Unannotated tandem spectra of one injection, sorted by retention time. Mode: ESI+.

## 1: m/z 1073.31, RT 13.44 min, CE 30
Mz: [80.06, 119.62, 249.11, 301.48, 301.50, 347.06, 537.65, 676.30, 761.19, 930.27]
rel_int: [51.42, 50.73, 52.20, 86.57, 100.00, 54.15, 51.76, 57.62, 53.56, 54.35]

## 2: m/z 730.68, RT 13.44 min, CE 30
Mz: [63.02, 65.57, 78.19, 115.56, 117.87, 175.58, 221.58, 258.31, 275.55, 301.49]
rel_int: [20.97, 26.12, 19.38, 20.24, 20.63, 22.23, 100.00, 22.36, 23.03, 44.73]

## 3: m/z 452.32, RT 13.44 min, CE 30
Mz: [50.35, 61.10, 63.54, 63.57, 74.90, 207.38, 221.55, 221.56, 221.58, 301.48]
rel_int: [19.95, 19.45, 21.80, 21.40, 19.51, 19.87, 23.89, 100.00, 24.73, 20.58]

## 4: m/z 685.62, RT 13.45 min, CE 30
Mz: [56.63, 65.58, 74.14, 77.21, 125.98, 224.93, 260.37, 309.34, 478.69, 625.52]
rel_int: [54.79, 49.88, 50.98, 58.94, 47.09, 100.00, 53.56, 46.58, 52.15, 53.81]

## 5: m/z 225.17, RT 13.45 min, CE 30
Mz: [58.45, 62.94, 65.49, 70.06, 71.02, 96.84, 102.14, 133.35, 161.67, 169.93]
rel_int: [90.43, 94.29, 100.00, 90.58, 84.81, 85.55, 85.79, 95.41, 87.01, 86.43]

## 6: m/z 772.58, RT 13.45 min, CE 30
Mz: [64.21, 65.05, 65.33, 68.06, 77.25, 77.28, 77.29, 224.23, 372.35, 468.66]
rel_int: [34.74, 31.96, 31.01, 33.67, 34.28, 33.45, 30.98, 100.00, 31.52, 36.40]

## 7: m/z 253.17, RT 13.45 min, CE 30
Mz: [50.70, 63.40, 68.68, 87.49, 107.31, 110.01, 118.97, 166.59, 173.56, 224.22]
rel_int: [40.43, 45.31, 50.68, 40.14, 43.09, 43.41, 42.85, 39.97, 42.65, 100.00]

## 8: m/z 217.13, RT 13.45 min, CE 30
Mz: [51.65, 59.01, 65.50, 70.88, 76.03, 80.73, 108.84, 118.21, 142.70, 143.08]
rel_int: [75.78, 77.05, 100.00, 75.34, 77.39, 78.71, 73.54, 76.46, 76.66, 86.77]

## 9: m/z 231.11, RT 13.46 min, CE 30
Mz: [62.80, 65.42, 65.46, 66.20, 77.30, 84.41, 87.78, 90.11, 114.67, 225.60]
rel_int: [43.24, 42.48, 43.48, 41.31, 45.90, 40.16, 41.11, 41.19, 40.14, 100.00]

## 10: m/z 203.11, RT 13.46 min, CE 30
Mz: [62.80, 62.93, 67.97, 68.06, 71.05, 72.75, 73.97, 82.16, 93.95, 114.27]
rel_int: [70.85, 74.71, 82.76, 100.00, 78.66, 69.63, 81.15, 69.09, 73.88, 70.41]

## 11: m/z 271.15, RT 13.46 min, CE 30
Mz: [62.89, 65.36, 68.13, 71.00, 71.01, 87.43, 108.37, 132.62, 182.62, 221.93]
rel_int: [24.15, 23.43, 20.56, 22.40, 19.91, 19.80, 20.13, 20.30, 22.24, 100.00]

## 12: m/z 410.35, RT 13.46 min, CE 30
Mz: [63.44, 63.45, 64.18, 66.08, 66.17, 126.17, 221.92, 221.93, 301.49, 343.96]
rel_int: [21.44, 26.78, 22.73, 23.17, 24.04, 24.39, 100.00, 25.90, 29.13, 22.78]

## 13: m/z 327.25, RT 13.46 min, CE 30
Mz: [60.50, 65.44, 68.13, 77.31, 141.54, 146.54, 178.70, 272.38, 301.49, 309.27]
rel_int: [42.11, 35.21, 42.99, 36.87, 36.89, 36.79, 32.62, 33.42, 100.00, 39.18]

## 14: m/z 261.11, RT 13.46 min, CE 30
Mz: [60.76, 62.87, 68.15, 77.56, 80.82, 94.73, 117.85, 141.20, 219.91, 223.23]
rel_int: [27.91, 29.98, 27.66, 27.15, 32.10, 29.86, 27.15, 27.83, 29.25, 100.00]

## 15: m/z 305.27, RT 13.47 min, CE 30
Mz: [62.83, 65.41, 77.74, 97.30, 109.82, 119.79, 140.36, 183.69, 222.76, 302.05]
rel_int: [23.63, 27.88, 25.05, 25.34, 23.12, 24.00, 23.65, 23.82, 100.00, 23.60]

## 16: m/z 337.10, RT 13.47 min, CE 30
Mz: [53.72, 58.73, 85.24, 120.35, 125.27, 126.53, 134.44, 150.07, 222.76, 301.48]
rel_int: [26.49, 31.15, 29.35, 27.64, 28.08, 29.17, 31.10, 30.44, 100.00, 39.40]

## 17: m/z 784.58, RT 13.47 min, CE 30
Mz: [65.42, 68.24, 71.00, 74.05, 77.28, 90.72, 99.21, 102.09, 225.34, 254.39]
rel_int: [41.24, 39.50, 44.38, 41.60, 39.87, 42.24, 43.04, 48.63, 100.00, 39.38]

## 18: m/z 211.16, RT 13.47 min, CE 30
Mz: [51.54, 60.54, 65.26, 65.45, 65.52, 68.12, 72.70, 117.97, 120.94, 179.56]
rel_int: [75.68, 83.30, 75.39, 100.00, 86.82, 82.23, 86.18, 79.44, 76.32, 77.20]

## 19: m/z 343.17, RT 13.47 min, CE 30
Mz: [62.88, 74.03, 156.36, 163.95, 164.34, 171.78, 178.85, 209.07, 224.93, 310.00]
rel_int: [53.32, 50.73, 51.95, 48.61, 50.24, 53.81, 52.83, 48.68, 100.00, 47.68]

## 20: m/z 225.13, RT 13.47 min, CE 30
Mz: [66.02, 105.91, 111.08, 127.36, 132.87, 153.17, 191.23, 215.41, 216.42, 224.92]
rel_int: [43.77, 45.29, 48.39, 46.24, 43.51, 45.68, 41.92, 54.93, 49.63, 100.00]

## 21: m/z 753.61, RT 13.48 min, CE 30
Mz: [65.54, 65.61, 71.22, 90.46, 222.39, 222.40, 301.49, 460.91, 502.64, 658.69]
rel_int: [37.99, 44.07, 45.70, 36.87, 100.00, 61.52, 72.56, 36.94, 38.28, 38.18]

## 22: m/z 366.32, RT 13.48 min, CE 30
Mz: [65.67, 68.31, 68.35, 88.83, 123.73, 221.68, 260.54, 301.48, 301.49, 355.38]
rel_int: [20.48, 21.40, 19.64, 19.48, 19.60, 100.00, 21.37, 26.17, 25.39, 20.59]

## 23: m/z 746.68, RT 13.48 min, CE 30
Mz: [63.54, 68.79, 71.66, 85.28, 104.33, 115.26, 301.48, 301.49, 322.16, 465.00]
rel_int: [63.77, 64.06, 61.67, 76.71, 68.51, 63.62, 72.46, 100.00, 65.28, 69.97]

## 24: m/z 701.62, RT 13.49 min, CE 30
Mz: [68.19, 68.20, 71.18, 77.31, 97.31, 107.74, 124.16, 225.66, 225.67, 670.00]
rel_int: [57.37, 58.98, 57.52, 61.62, 62.21, 80.91, 59.08, 61.04, 100.00, 72.12]

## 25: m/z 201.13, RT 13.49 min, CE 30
Mz: [53.23, 58.14, 62.89, 62.92, 62.94, 71.20, 92.34, 100.75, 102.10, 155.29]
rel_int: [78.27, 87.89, 100.00, 80.57, 78.17, 85.74, 85.74, 82.91, 83.06, 81.93]

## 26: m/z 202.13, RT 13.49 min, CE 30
Mz: [57.12, 60.23, 60.83, 65.44, 68.14, 74.12, 78.17, 125.44, 158.73, 198.22]
rel_int: [81.74, 78.66, 77.78, 87.50, 90.23, 72.95, 85.06, 89.11, 86.82, 100.00]

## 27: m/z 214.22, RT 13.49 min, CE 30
Mz: [54.00, 59.95, 63.14, 65.28, 65.46, 65.71, 68.11, 78.51, 132.37, 137.88]
rel_int: [96.88, 82.03, 81.40, 88.57, 99.41, 100.00, 97.07, 89.79, 93.90, 86.91]

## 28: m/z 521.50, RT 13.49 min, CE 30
Mz: [63.52, 80.23, 91.41, 143.19, 149.61, 203.17, 221.11, 231.89, 301.49, 474.24]
rel_int: [16.04, 15.84, 15.69, 16.53, 16.48, 16.44, 100.00, 17.09, 26.32, 15.58]

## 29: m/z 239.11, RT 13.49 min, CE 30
Mz: [50.25, 65.35, 65.45, 65.52, 65.54, 66.00, 130.06, 141.08, 168.38, 183.80]
rel_int: [82.28, 82.18, 82.28, 85.01, 100.00, 90.19, 82.28, 94.92, 81.45, 93.26]

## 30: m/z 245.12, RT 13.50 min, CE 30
Mz: [66.90, 68.10, 68.13, 71.00, 73.76, 77.27, 81.35, 97.49, 193.57, 224.93]
rel_int: [57.37, 55.91, 61.43, 58.40, 54.15, 54.15, 60.21, 57.28, 61.28, 100.00]

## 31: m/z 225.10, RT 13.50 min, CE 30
Mz: [52.39, 62.74, 62.77, 62.79, 62.79, 62.80, 65.33, 70.85, 80.75, 88.37]
rel_int: [58.54, 61.23, 100.00, 63.82, 64.94, 66.21, 58.06, 60.11, 66.55, 68.60]

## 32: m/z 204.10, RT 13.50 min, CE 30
Mz: [51.89, 63.45, 76.18, 77.84, 78.67, 96.14, 97.99, 125.11, 136.64, 150.40]
rel_int: [79.98, 100.00, 77.54, 81.93, 77.34, 83.30, 79.05, 87.16, 81.20, 76.81]

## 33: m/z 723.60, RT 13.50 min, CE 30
Mz: [68.27, 74.21, 102.24, 159.93, 221.96, 223.49, 224.23, 224.24, 641.64, 648.71]
rel_int: [51.42, 51.90, 47.78, 45.21, 45.73, 46.78, 100.00, 81.20, 47.17, 48.39]

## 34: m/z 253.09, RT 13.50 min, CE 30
Mz: [62.87, 62.90, 62.90, 77.32, 82.93, 92.75, 110.23, 111.91, 144.06, 223.93]
rel_int: [30.91, 29.52, 30.25, 31.52, 32.45, 38.57, 34.20, 31.05, 31.35, 100.00]

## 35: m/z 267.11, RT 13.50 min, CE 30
Mz: [59.98, 62.98, 65.43, 67.21, 102.49, 133.57, 204.38, 221.10, 230.35, 242.16]
rel_int: [16.22, 18.20, 15.86, 16.60, 15.61, 16.41, 16.98, 100.00, 15.88, 16.52]

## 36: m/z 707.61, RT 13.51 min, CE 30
Mz: [67.71, 73.77, 98.49, 102.19, 140.46, 171.55, 207.88, 222.59, 301.49, 655.65]
rel_int: [22.22, 25.81, 22.88, 22.40, 27.91, 22.81, 21.20, 100.00, 26.10, 23.19]

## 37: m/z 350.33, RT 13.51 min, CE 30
Mz: [62.41, 64.92, 66.41, 76.70, 96.46, 118.58, 138.40, 212.06, 287.77, 301.49]
rel_int: [46.92, 49.76, 44.51, 44.68, 46.70, 47.95, 42.21, 45.87, 44.90, 100.00]

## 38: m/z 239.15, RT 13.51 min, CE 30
Mz: [51.11, 62.43, 64.91, 64.93, 65.90, 67.53, 80.39, 112.61, 144.44, 224.82]
rel_int: [37.57, 38.55, 37.38, 36.28, 41.89, 40.50, 42.55, 38.35, 36.23, 100.00]

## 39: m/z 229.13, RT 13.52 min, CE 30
Mz: [52.19, 58.45, 63.19, 65.65, 68.43, 114.97, 135.39, 142.93, 143.82, 224.81]
rel_int: [57.52, 57.52, 65.58, 71.09, 61.47, 58.01, 74.27, 58.11, 60.69, 100.00]

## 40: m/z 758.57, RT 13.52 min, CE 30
Mz: [62.83, 65.43, 68.07, 68.15, 73.77, 85.93, 165.06, 202.76, 216.76, 301.50]
rel_int: [43.63, 47.29, 57.32, 48.58, 48.85, 45.39, 48.34, 51.61, 43.29, 100.00]

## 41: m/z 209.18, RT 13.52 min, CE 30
Mz: [58.07, 59.03, 62.86, 70.97, 74.01, 77.25, 80.67, 84.45, 90.80, 206.12]
rel_int: [88.67, 87.99, 88.72, 90.97, 87.84, 98.93, 86.82, 100.00, 91.65, 91.65]

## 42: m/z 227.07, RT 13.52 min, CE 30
Mz: [52.86, 62.95, 65.41, 102.35, 107.01, 134.92, 167.56, 181.20, 187.12, 221.95]
rel_int: [19.64, 26.00, 21.09, 20.13, 21.02, 20.72, 24.46, 22.25, 23.22, 100.00]

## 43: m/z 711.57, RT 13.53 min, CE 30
Mz: [59.81, 68.18, 68.33, 70.98, 219.38, 222.97, 222.98, 301.48, 523.28, 554.12]
rel_int: [29.69, 39.16, 29.44, 30.08, 31.59, 100.00, 48.46, 35.96, 31.64, 29.93]

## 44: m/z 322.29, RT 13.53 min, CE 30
Mz: [68.16, 88.62, 112.03, 133.78, 144.49, 180.08, 205.65, 224.85, 261.28, 314.06]
rel_int: [48.27, 46.22, 44.41, 41.65, 41.04, 48.24, 44.02, 100.00, 42.16, 41.63]

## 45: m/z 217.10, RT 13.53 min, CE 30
Mz: [57.67, 62.82, 62.86, 65.35, 65.42, 68.10, 81.74, 102.18, 104.10, 189.12]
rel_int: [64.11, 69.29, 65.92, 67.87, 68.16, 100.00, 68.02, 66.41, 75.05, 64.60]

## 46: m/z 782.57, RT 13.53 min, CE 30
Mz: [56.90, 65.75, 77.21, 106.62, 211.73, 301.48, 301.50, 325.83, 519.69, 758.72]
rel_int: [35.11, 39.04, 38.92, 33.08, 35.72, 37.43, 100.00, 34.06, 34.18, 41.70]

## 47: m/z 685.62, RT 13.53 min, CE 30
Mz: [62.96, 68.16, 68.22, 102.31, 139.80, 167.75, 301.48, 301.50, 391.87, 460.98]
rel_int: [63.67, 52.05, 64.16, 51.22, 55.42, 54.79, 100.00, 86.13, 60.30, 53.86]

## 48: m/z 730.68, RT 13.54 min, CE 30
Mz: [62.91, 65.52, 68.23, 147.83, 154.90, 170.21, 222.60, 222.61, 229.70, 339.74]
rel_int: [33.47, 45.56, 35.25, 31.71, 32.18, 32.76, 49.90, 100.00, 33.81, 32.69]

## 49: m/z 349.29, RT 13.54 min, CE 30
Mz: [62.91, 68.15, 74.07, 77.33, 77.33, 120.10, 223.59, 223.61, 301.50, 315.17]
rel_int: [59.86, 89.21, 63.67, 67.77, 76.95, 65.72, 98.54, 100.00, 59.96, 62.94]

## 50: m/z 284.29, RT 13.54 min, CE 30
Mz: [62.95, 65.44, 68.16, 69.33, 88.51, 110.83, 162.12, 214.16, 221.57, 241.01]
rel_int: [24.52, 22.88, 25.32, 23.41, 25.02, 27.66, 23.23, 23.80, 100.00, 23.93]

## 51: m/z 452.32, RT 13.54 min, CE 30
Mz: [63.55, 68.84, 68.85, 68.89, 173.56, 214.60, 221.55, 221.57, 225.72, 301.49]
rel_int: [29.22, 31.57, 26.54, 29.00, 30.96, 33.08, 56.98, 100.00, 26.61, 39.92]

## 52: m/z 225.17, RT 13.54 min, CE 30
Mz: [63.07, 65.41, 91.07, 102.22, 107.75, 145.37, 148.78, 214.13, 225.15, 225.17]
rel_int: [65.19, 52.98, 53.86, 56.20, 58.59, 51.07, 59.91, 50.54, 92.72, 100.00]

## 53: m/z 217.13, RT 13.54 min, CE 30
Mz: [62.81, 62.89, 65.38, 73.76, 76.95, 77.25, 80.74, 93.70, 136.18, 160.07]
rel_int: [86.43, 86.91, 100.00, 94.48, 88.04, 91.75, 89.26, 93.36, 87.40, 86.87]

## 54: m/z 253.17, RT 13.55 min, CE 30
Mz: [62.83, 65.38, 68.07, 74.03, 89.64, 92.71, 132.80, 133.16, 159.32, 206.99]
rel_int: [70.70, 72.85, 100.00, 77.78, 81.59, 73.34, 76.81, 80.42, 76.90, 72.41]

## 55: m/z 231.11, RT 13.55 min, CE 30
Mz: [53.63, 62.88, 65.42, 68.22, 69.23, 120.01, 202.50, 223.80, 225.60, 228.37]
rel_int: [43.41, 46.36, 44.09, 37.74, 37.96, 37.60, 41.67, 38.72, 100.00, 38.62]

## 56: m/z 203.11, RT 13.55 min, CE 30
Mz: [50.40, 52.05, 62.91, 65.38, 65.51, 68.15, 74.09, 114.48, 166.27, 175.56]
rel_int: [84.08, 84.57, 84.13, 87.79, 92.63, 100.00, 90.72, 94.53, 87.45, 85.50]

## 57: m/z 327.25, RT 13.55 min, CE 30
Mz: [61.63, 62.83, 62.85, 65.34, 65.42, 71.42, 77.20, 130.72, 136.06, 223.85]
rel_int: [24.38, 31.42, 25.44, 26.07, 26.20, 24.56, 32.10, 25.15, 26.10, 100.00]

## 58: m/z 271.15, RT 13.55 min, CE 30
Mz: [65.43, 65.44, 68.09, 68.14, 68.16, 70.96, 71.01, 88.43, 133.32, 221.93]
rel_int: [19.67, 23.00, 20.76, 20.41, 21.66, 23.27, 23.30, 19.87, 20.46, 100.00]

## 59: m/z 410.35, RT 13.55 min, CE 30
Mz: [63.48, 77.04, 89.57, 99.56, 133.42, 161.95, 221.93, 257.64, 301.48, 369.04]
rel_int: [29.05, 22.77, 26.07, 25.54, 21.33, 23.17, 100.00, 23.54, 35.72, 21.24]

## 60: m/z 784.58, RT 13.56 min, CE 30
Mz: [68.16, 135.74, 137.39, 163.73, 191.56, 212.29, 224.05, 242.67, 555.89, 573.83]
rel_int: [33.84, 34.18, 32.64, 35.50, 34.18, 34.28, 100.00, 34.47, 34.57, 35.06]

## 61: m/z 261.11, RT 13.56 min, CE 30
Mz: [55.07, 65.39, 74.04, 80.46, 92.89, 102.10, 106.86, 144.90, 219.18, 223.24]
rel_int: [33.81, 29.44, 29.76, 27.93, 33.52, 28.69, 31.23, 28.54, 30.40, 100.00]

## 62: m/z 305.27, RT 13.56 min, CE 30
Mz: [52.90, 62.07, 62.74, 65.42, 68.08, 78.61, 165.00, 177.72, 200.59, 301.49]
rel_int: [33.15, 31.20, 29.88, 34.33, 36.96, 39.75, 31.05, 37.18, 35.99, 100.00]

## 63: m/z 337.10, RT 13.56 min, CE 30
Mz: [54.52, 65.97, 73.87, 79.55, 110.68, 128.87, 205.96, 222.75, 222.77, 296.38]
rel_int: [33.01, 35.55, 31.96, 34.77, 33.18, 31.57, 34.23, 100.00, 41.19, 38.65]

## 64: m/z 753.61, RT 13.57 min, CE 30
Mz: [63.03, 68.23, 74.22, 78.55, 98.11, 105.14, 184.07, 225.34, 246.51, 351.67]
rel_int: [60.45, 55.47, 54.00, 59.08, 54.69, 52.93, 58.89, 100.00, 53.56, 53.52]

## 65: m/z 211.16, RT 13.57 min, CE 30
Mz: [53.90, 60.03, 72.99, 74.22, 74.23, 96.80, 103.78, 109.95, 150.18, 152.49]
rel_int: [94.58, 94.09, 80.13, 82.71, 82.76, 100.00, 82.76, 96.14, 83.54, 85.55]

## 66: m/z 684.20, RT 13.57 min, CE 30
Mz: [65.47, 68.75, 69.77, 74.17, 89.85, 91.70, 222.68, 301.49, 363.99, 505.61]
rel_int: [23.60, 23.90, 25.10, 23.67, 23.90, 26.00, 100.00, 41.19, 26.78, 23.39]

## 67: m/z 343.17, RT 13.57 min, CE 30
Mz: [56.11, 62.93, 67.90, 68.25, 70.96, 71.09, 80.94, 133.33, 222.09, 301.49]
rel_int: [20.53, 19.29, 17.11, 22.51, 17.55, 19.02, 18.86, 16.75, 100.00, 25.59]

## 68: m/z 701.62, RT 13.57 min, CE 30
Mz: [60.46, 68.28, 71.02, 74.12, 113.19, 122.06, 222.40, 301.49, 327.91, 687.01]
rel_int: [25.78, 28.69, 26.12, 24.15, 26.07, 25.05, 100.00, 33.54, 24.79, 28.20]

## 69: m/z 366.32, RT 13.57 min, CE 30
Mz: [62.83, 79.06, 83.57, 181.77, 221.68, 251.04, 301.49, 303.57, 307.75, 357.68]
rel_int: [19.69, 18.80, 20.95, 18.88, 100.00, 18.88, 24.54, 19.08, 21.80, 19.02]

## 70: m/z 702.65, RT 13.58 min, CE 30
Mz: [58.63, 85.23, 86.47, 164.50, 233.44, 282.95, 301.49, 494.91, 637.89, 639.63]
rel_int: [50.20, 45.70, 49.76, 46.22, 45.26, 46.02, 100.00, 55.13, 45.53, 48.05]

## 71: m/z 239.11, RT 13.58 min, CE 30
Mz: [60.52, 62.87, 71.01, 74.07, 77.29, 102.09, 105.65, 125.52, 153.30, 225.67]
rel_int: [60.94, 63.28, 53.22, 60.45, 58.74, 53.47, 55.86, 57.37, 54.74, 100.00]

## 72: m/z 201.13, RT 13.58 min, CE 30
Mz: [65.53, 65.55, 68.24, 71.16, 72.05, 76.95, 99.85, 100.74, 123.80, 126.41]
rel_int: [85.64, 90.82, 100.00, 75.68, 75.93, 84.47, 83.01, 78.66, 88.72, 82.37]

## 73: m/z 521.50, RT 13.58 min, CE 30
Mz: [62.74, 68.13, 70.97, 168.21, 192.06, 202.23, 204.90, 215.67, 225.25, 369.01]
rel_int: [43.58, 49.19, 45.21, 42.09, 37.79, 40.89, 44.12, 45.75, 100.00, 39.65]

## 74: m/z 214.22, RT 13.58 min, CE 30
Mz: [54.18, 60.79, 62.78, 82.84, 106.60, 126.15, 137.11, 138.76, 142.52, 183.41]
rel_int: [88.62, 90.53, 83.69, 82.08, 81.15, 100.00, 75.68, 99.32, 82.08, 87.74]

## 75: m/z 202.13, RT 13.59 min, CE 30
Mz: [54.75, 56.87, 60.16, 68.66, 73.51, 74.61, 110.34, 112.17, 127.09, 145.21]
rel_int: [90.67, 85.55, 88.09, 98.19, 84.62, 100.00, 95.90, 92.53, 99.41, 89.55]

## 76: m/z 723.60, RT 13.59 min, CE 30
Mz: [62.95, 62.95, 65.46, 65.50, 68.20, 77.25, 104.79, 136.66, 224.42, 682.10]
rel_int: [54.20, 52.05, 58.40, 53.08, 65.82, 51.22, 50.39, 51.76, 100.00, 51.22]

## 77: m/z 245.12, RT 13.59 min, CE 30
Mz: [62.88, 65.47, 68.15, 71.04, 96.99, 105.03, 222.01, 224.93, 224.94, 242.31]
rel_int: [45.65, 46.51, 50.15, 62.70, 50.73, 48.14, 53.76, 87.99, 100.00, 46.09]

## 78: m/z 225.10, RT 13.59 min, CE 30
Mz: [55.64, 58.51, 61.91, 62.84, 65.41, 65.41, 84.84, 87.27, 90.70, 90.70]
rel_int: [81.15, 100.00, 79.83, 90.97, 78.27, 79.98, 77.54, 85.60, 80.42, 90.82]

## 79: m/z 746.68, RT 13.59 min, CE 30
Mz: [63.36, 65.96, 81.33, 89.79, 102.10, 160.57, 301.49, 591.44, 693.54, 736.36]
rel_int: [48.14, 49.63, 52.69, 48.24, 55.96, 48.68, 100.00, 50.44, 50.34, 48.66]

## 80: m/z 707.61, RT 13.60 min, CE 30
Mz: [62.89, 68.12, 68.15, 73.76, 74.26, 78.22, 224.23, 328.27, 456.97, 508.42]
rel_int: [72.85, 75.59, 74.71, 73.58, 75.44, 73.24, 100.00, 74.41, 73.93, 74.12]

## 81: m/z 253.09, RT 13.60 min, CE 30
Mz: [62.92, 63.01, 68.16, 73.64, 74.09, 115.26, 133.47, 162.02, 177.61, 223.93]
rel_int: [42.50, 38.60, 39.65, 39.26, 37.35, 40.06, 37.99, 38.18, 40.01, 100.00]

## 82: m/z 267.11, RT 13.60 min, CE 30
Mz: [60.70, 61.35, 68.20, 68.27, 68.37, 71.10, 132.00, 152.06, 221.09, 221.10]
rel_int: [14.76, 15.23, 16.88, 18.65, 14.86, 19.74, 14.84, 16.03, 23.88, 100.00]

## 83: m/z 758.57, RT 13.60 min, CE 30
Mz: [64.60, 65.55, 92.43, 119.37, 149.83, 167.00, 222.58, 222.60, 244.53, 301.49]
rel_int: [39.31, 34.16, 34.74, 33.57, 35.86, 36.16, 69.34, 100.00, 32.57, 39.38]

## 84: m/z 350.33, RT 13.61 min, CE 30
Mz: [56.81, 63.05, 68.12, 70.92, 123.22, 133.55, 187.72, 301.48, 301.50, 305.41]
rel_int: [45.78, 40.60, 44.73, 45.87, 41.28, 44.24, 42.21, 45.87, 100.00, 43.33]

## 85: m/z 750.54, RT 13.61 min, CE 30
Mz: [68.07, 68.12, 70.98, 92.68, 115.25, 117.85, 225.57, 281.27, 500.29, 725.22]
rel_int: [43.04, 52.05, 44.34, 45.41, 45.85, 44.07, 100.00, 43.77, 43.65, 48.90]

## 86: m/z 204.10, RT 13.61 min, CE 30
Mz: [55.73, 60.96, 61.01, 63.52, 68.80, 74.73, 86.64, 103.10, 174.60, 199.52]
rel_int: [77.39, 99.80, 99.90, 92.09, 77.29, 77.25, 99.76, 81.84, 100.00, 81.30]

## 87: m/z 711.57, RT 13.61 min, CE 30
Mz: [62.92, 71.03, 71.05, 115.60, 175.66, 225.41, 380.71, 450.14, 453.53, 625.59]
rel_int: [55.71, 56.35, 49.41, 51.12, 50.10, 100.00, 49.66, 51.56, 52.10, 54.30]

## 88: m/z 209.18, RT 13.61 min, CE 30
Mz: [62.85, 68.01, 68.17, 77.35, 81.87, 84.49, 105.16, 107.49, 147.16, 171.84]
rel_int: [95.12, 100.00, 94.63, 87.16, 86.77, 84.86, 93.21, 90.23, 84.13, 91.11]

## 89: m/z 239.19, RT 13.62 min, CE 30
Mz: [60.84, 65.28, 65.34, 65.45, 68.15, 86.03, 192.76, 224.56, 224.57, 224.94]
rel_int: [59.86, 64.94, 66.31, 59.47, 64.99, 69.09, 75.29, 100.00, 73.19, 67.24]

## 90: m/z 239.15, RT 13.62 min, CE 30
Mz: [60.99, 63.38, 69.36, 71.55, 76.82, 77.91, 77.93, 98.17, 146.07, 224.55]
rel_int: [56.74, 58.98, 48.97, 63.72, 49.73, 55.71, 52.69, 49.93, 48.58, 100.00]

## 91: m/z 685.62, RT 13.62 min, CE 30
Mz: [62.96, 73.05, 78.73, 97.69, 102.10, 102.84, 131.62, 222.98, 301.49, 381.71]
rel_int: [26.61, 27.83, 26.42, 27.69, 33.40, 26.00, 28.66, 100.00, 56.69, 28.44]

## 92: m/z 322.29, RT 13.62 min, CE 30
Mz: [52.45, 71.21, 75.87, 84.66, 88.49, 92.92, 93.45, 112.64, 224.84, 224.85]
rel_int: [70.61, 60.25, 75.78, 60.35, 62.84, 60.94, 75.44, 61.67, 100.00, 83.15]

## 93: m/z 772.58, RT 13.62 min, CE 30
Mz: [54.13, 64.13, 77.34, 148.62, 224.65, 301.50, 377.16, 384.69, 685.94, 698.30]
rel_int: [41.80, 41.19, 42.41, 45.19, 44.92, 100.00, 42.31, 41.89, 43.29, 41.16]

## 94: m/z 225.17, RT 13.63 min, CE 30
Mz: [58.20, 62.90, 65.58, 92.72, 112.64, 120.81, 128.43, 158.75, 215.64, 225.16]
rel_int: [49.27, 55.08, 50.20, 50.63, 54.98, 50.54, 49.88, 52.34, 52.10, 100.00]

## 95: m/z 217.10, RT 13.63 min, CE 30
Mz: [65.37, 68.14, 71.01, 78.55, 80.66, 84.39, 84.44, 119.30, 159.53, 200.24]
rel_int: [68.12, 100.00, 67.72, 59.23, 63.77, 61.82, 66.85, 60.40, 59.08, 66.46]

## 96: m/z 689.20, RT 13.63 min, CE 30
Mz: [62.89, 73.76, 77.31, 92.52, 107.18, 133.95, 200.33, 235.41, 301.49, 425.80]
rel_int: [31.23, 30.76, 33.30, 35.25, 34.91, 32.76, 35.45, 32.89, 100.00, 33.15]

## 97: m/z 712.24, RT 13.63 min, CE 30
Mz: [57.04, 75.94, 114.44, 152.68, 266.74, 301.49, 326.09, 454.80, 461.15, 626.35]
rel_int: [33.42, 35.16, 34.59, 41.63, 35.86, 100.00, 33.33, 34.30, 37.23, 35.55]

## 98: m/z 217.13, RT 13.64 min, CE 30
Mz: [58.22, 60.48, 65.47, 68.15, 71.05, 93.51, 153.86, 159.65, 189.85, 208.69]
rel_int: [65.87, 70.31, 78.37, 87.79, 100.00, 66.50, 76.42, 65.92, 74.46, 71.97]

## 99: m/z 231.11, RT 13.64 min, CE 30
Mz: [59.23, 61.64, 62.72, 62.86, 68.10, 76.10, 97.36, 118.89, 133.51, 202.01]
rel_int: [94.92, 86.67, 82.62, 91.36, 93.07, 78.12, 84.23, 80.22, 94.78, 100.00]

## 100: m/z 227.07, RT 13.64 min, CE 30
Mz: [52.19, 60.48, 70.36, 74.71, 91.21, 143.34, 197.36, 199.55, 208.41, 222.60]
rel_int: [24.37, 20.51, 23.93, 21.50, 20.41, 25.20, 22.31, 24.46, 20.74, 100.00]

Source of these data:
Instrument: Thermo Q Exactive HF-X Orbitrap
Preparation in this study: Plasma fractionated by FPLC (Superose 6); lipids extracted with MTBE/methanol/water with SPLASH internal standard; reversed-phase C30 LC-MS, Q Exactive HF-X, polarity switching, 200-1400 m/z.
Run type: pooled QC
Method: reversed phase C30, polarity switching
Sample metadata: sec fraction: QC Pool; sample source: Plasma VLDL Fraction; chromatography: Reversed phase; Thermo Accucore C30 (150 x 2.1 mm, 2.6 µm)
Dataset: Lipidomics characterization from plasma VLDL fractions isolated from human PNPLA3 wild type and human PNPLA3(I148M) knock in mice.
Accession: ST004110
